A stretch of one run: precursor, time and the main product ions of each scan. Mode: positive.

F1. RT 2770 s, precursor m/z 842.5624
184.0703,52%
250.2506,8%
262.2488,100%
280.2598,8%
500.4690,6%
518.4837,11%

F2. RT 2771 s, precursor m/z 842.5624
184.0627,14%
245.2462,5%
262.2481,59%
280.2785,9%
456.2552,7%
461.2757,4%
463.4683,5%
488.4163,7%
500.6074,86%
502.5157,15%
503.6068,7%
518.5179,100%
604.4205,5%
622.5940,5%
680.5728,74%
753.6061,5%
755.4189,9%
782.5537,8%
783.8485,6%
784.6730,6%
824.6619,15%

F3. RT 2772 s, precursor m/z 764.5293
184.0700,34%
185.0461,5%
373.3315,6%
401.4263,13%
468.5616,5%
494.4083,5%
575.5455,36%
577.6805,5%
578.5402,5%
579.6260,20%
592.5013,7%
600.9980,6%
623.6060,38%
641.6710,9%
666.5608,6%
676.4906,5%
705.6401,6%
721.4845,9%
743.3229,5%
746.6514,100%
747.6827,20%
757.3936,5%

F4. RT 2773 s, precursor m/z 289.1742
89.1102,6%
99.0536,34%
106.1307,28%
109.0757,7%
146.9414,7%
161.1721,10%
189.1066,16%
191.1326,13%
194.1168,4%
205.0776,15%
217.2544,7%
219.1012,7%
228.2354,18%
231.1932,8%
234.2779,11%
248.2455,16%
253.2331,7%
261.2737,22%
271.2739,100%
271.9912,15%

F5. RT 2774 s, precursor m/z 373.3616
74.0351,7%
137.0502,12%
227.1390,11%
229.2550,5%
261.2023,7%
299.1986,7%
309.2868,9%
317.2506,11%
330.7258,33%
333.8031,7%
337.0256,17%
350.6697,5%
355.2811,100%
356.0223,10%
357.0322,24%

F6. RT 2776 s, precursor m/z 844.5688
184.0753,14%
262.2025,6%
407.2086,7%
487.2705,9%
488.3347,11%
502.7368,13%
519.6023,8%
573.4576,7%
580.5123,9%
626.5220,9%
650.7083,26%
652.6803,6%
659.7044,100%
672.5781,84%
682.6306,8%
690.7189,6%
732.3656,8%
785.5499,20%
786.4565,10%
788.6667,65%
826.4949,23%
827.7700,13%

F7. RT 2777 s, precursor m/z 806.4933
152.0046,63%
184.0707,5%
219.1712,53%
241.1529,43%
370.1689,100%
588.3325,37%
806.4962,90%

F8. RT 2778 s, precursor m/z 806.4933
241.1242,8%
370.1667,55%
588.3440,100%

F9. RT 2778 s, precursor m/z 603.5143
150.1035,14%
161.1275,24%
163.0229,22%
174.9913,18%
247.2716,22%
263.2876,45%
264.2662,17%
265.3074,100%
319.3159,42%
320.3295,43%
321.3871,60%
322.2687,26%
325.3781,17%
339.3195,17%
349.1918,17%
425.3801,14%
433.2804,14%
514.5013,12%
529.4993,31%
547.3635,21%
567.3315,14%
585.4678,42%

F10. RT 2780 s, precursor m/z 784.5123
184.0932,65%
207.8384,16%
216.9530,19%
220.2790,15%
344.8353,12%
384.3036,28%
435.5249,19%
527.8196,35%
555.5590,14%
558.3853,18%
565.1780,14%
587.1713,18%
588.5469,15%
643.5629,14%
683.1998,56%
687.1913,24%
692.5233,17%
723.6479,31%
725.6689,100%
728.6760,65%
766.6495,26%
767.5251,24%

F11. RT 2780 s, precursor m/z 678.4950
142.9104,9%
184.1393,100%
196.8346,9%
213.1151,11%
218.9705,8%
239.3001,8%
248.1889,12%
337.9250,11%
349.3512,34%
444.4291,12%
464.9248,13%
474.0083,7%
487.9323,11%
491.5125,21%
524.8391,39%
535.0362,30%
542.2865,9%
555.9542,7%
621.0278,7%
657.0793,11%
663.3107,8%
666.5485,21%

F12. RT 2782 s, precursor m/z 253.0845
108.9250,44%
116.9664,44%
126.9356,8%
132.9608,18%
150.9544,13%
168.9816,100%
173.8011,5%
183.8350,5%
192.9995,21%
195.0331,90%
196.1674,9%
204.9320,6%
211.0269,17%
229.9205,8%
239.7479,5%

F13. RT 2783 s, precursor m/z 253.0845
133.0950,20%
195.1233,12%
206.1524,27%
211.0507,76%
225.7561,12%
235.1216,100%
239.2077,9%

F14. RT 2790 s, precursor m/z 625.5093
91.0530,27%
93.0686,24%
95.0843,44%
97.0999,20%
105.0684,22%
107.0841,18%
109.0996,25%
111.1151,9%
117.0680,12%
119.0839,33%
121.0994,37%
123.1154,9%
131.0834,11%
133.0992,24%
135.1147,25%
147.1143,11%
149.1301,15%
203.1763,24%
247.2382,10%
265.2485,19%
339.2842,100%
625.5093,36%

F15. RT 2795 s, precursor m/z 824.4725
279.8550,17%
332.1713,16%
384.2772,35%
450.4138,20%
462.3533,34%
520.3885,40%
546.6219,17%
555.1521,37%
590.4113,31%
599.2452,17%
605.3989,38%
606.5135,45%
649.5063,63%
686.2622,28%
764.5719,19%
765.5703,100%
768.4934,15%
781.7308,34%
785.9078,19%
804.9083,21%
807.7236,21%
820.2324,32%

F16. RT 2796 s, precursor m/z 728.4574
184.0307,100%
509.3533,8%
629.7420,5%
669.4359,4%
687.5793,5%
710.7235,7%

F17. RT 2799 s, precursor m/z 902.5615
286.9371,9%
300.9935,9%
466.0368,14%
590.6884,15%
684.3805,12%
717.8309,16%
730.6019,22%
784.6364,11%
817.5873,14%
834.2217,10%
840.6112,12%
842.4500,66%
843.6672,26%
844.6478,10%
847.3976,10%
849.3672,16%
857.6270,9%
861.6326,9%
882.2764,12%
885.1456,100%
886.0725,16%
895.9740,19%

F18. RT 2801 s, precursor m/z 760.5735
183.9564,100%
575.5945,5%
637.5771,5%
742.6053,7%

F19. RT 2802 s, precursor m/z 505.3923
188.0299,9%
228.1413,4%
283.1085,11%
315.9129,7%
318.7136,6%
331.0684,6%
365.8106,5%
381.7390,19%
392.2096,12%
393.3843,41%
416.2491,15%
429.9645,6%
447.2305,18%
459.5618,33%
460.4640,15%
486.2462,13%
487.4859,51%
488.5630,28%
493.8885,9%
497.0429,9%
505.3970,100%

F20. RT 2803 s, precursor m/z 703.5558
183.9927,100%
184.9783,26%
186.0754,10%
644.5496,5%
685.5033,18%

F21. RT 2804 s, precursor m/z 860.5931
184.0483,17%
238.0956,23%
388.1473,18%
412.8807,20%
502.1575,20%
504.3923,23%
518.5033,22%
520.4749,24%
536.5506,33%
599.5046,16%
600.6360,38%
626.8157,19%
675.6786,28%
761.4016,17%
770.4730,19%
773.3943,39%
802.5750,51%
808.7700,23%
836.1598,17%
841.8425,18%
842.6925,100%
843.5891,82%

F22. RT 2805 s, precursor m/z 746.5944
183.9661,100%
362.1932,4%
364.2650,26%
383.1917,12%
547.3522,4%
605.5695,11%
728.5750,9%
729.5519,9%

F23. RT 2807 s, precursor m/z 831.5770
194.8674,24%
353.0961,38%
381.3349,38%
426.1450,29%
490.1623,49%
507.9588,55%
513.2909,25%
529.4744,35%
558.6878,21%
616.4616,19%
645.3414,39%
672.6029,58%
678.5081,19%
703.4639,24%
746.8014,25%
771.5875,47%
772.5973,66%
801.0278,81%
805.1226,24%
812.9130,29%
813.5474,44%
823.4702,100%

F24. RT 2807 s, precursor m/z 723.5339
146.9796,16%
540.4664,100%
664.4570,29%

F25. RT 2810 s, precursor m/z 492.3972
153.0233,24%
191.2007,21%
259.1545,40%
282.0860,23%
320.7123,18%
329.3075,13%
341.0916,51%
370.0583,13%
395.2356,30%
397.8604,21%
402.7885,25%
433.2921,67%
437.8867,23%
443.8678,19%
454.9155,22%
457.1252,82%
465.2888,27%
474.6726,68%
475.3784,100%

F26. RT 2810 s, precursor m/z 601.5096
93.0686,18%
95.0843,71%
97.0999,23%
107.0841,20%
109.0997,45%
111.1153,9%
119.0839,7%
121.0995,32%
123.1152,25%
133.0994,8%
135.1148,30%
137.1305,13%
147.1148,8%
149.1302,16%
161.1300,8%
163.1457,11%
175.1458,6%
247.2385,7%
263.2332,13%
265.2489,18%
339.2835,6%
601.5104,100%

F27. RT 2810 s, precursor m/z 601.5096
135.0661,7%
149.0685,8%
151.1627,6%
161.1417,6%
163.1386,15%
173.1148,6%
235.2470,8%
245.1376,26%
247.2445,9%
263.2689,41%
265.1460,83%
301.2228,7%
313.2798,10%
314.2464,5%
319.3383,54%
321.2948,13%
339.2553,100%
340.3256,6%
345.3016,18%
527.5918,22%
545.4960,20%
583.6007,7%

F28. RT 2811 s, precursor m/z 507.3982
203.8265,7%
225.0194,20%
245.1752,17%
247.7695,6%
252.9529,7%
269.1521,14%
279.2067,8%
315.2162,8%
327.2252,5%
377.3671,7%
394.9852,14%
422.2749,24%
431.2015,6%
441.2718,7%
445.3905,8%
447.3576,16%
448.8440,19%
465.3100,7%
489.4033,100%
490.3105,11%
499.9059,6%
503.1443,5%

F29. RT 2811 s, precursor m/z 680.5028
184.0705,100%
185.0740,28%
186.0748,13%

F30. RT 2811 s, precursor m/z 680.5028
184.0604,84%
185.0958,25%
211.9435,20%
377.1733,24%
426.3567,21%
500.4912,41%
518.6971,30%
523.1747,18%
540.2791,24%
545.2609,38%
567.5082,19%
577.2416,50%
587.4174,20%
617.8342,20%
621.3546,21%
634.5978,23%
636.6724,27%
637.4753,53%
649.6226,41%
653.5146,39%
662.2109,30%
663.4660,100%

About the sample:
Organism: Homo sapiens
Acquired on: LTQ Orbitrap Velos
Treatment: pandemic H1N1 influenza virus (Cal04)
Extract: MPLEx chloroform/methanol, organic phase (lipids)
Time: 36 h
Material: cultured lung cells, lipid extract
Method: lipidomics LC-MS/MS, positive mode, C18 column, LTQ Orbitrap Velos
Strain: Calu-3
Title: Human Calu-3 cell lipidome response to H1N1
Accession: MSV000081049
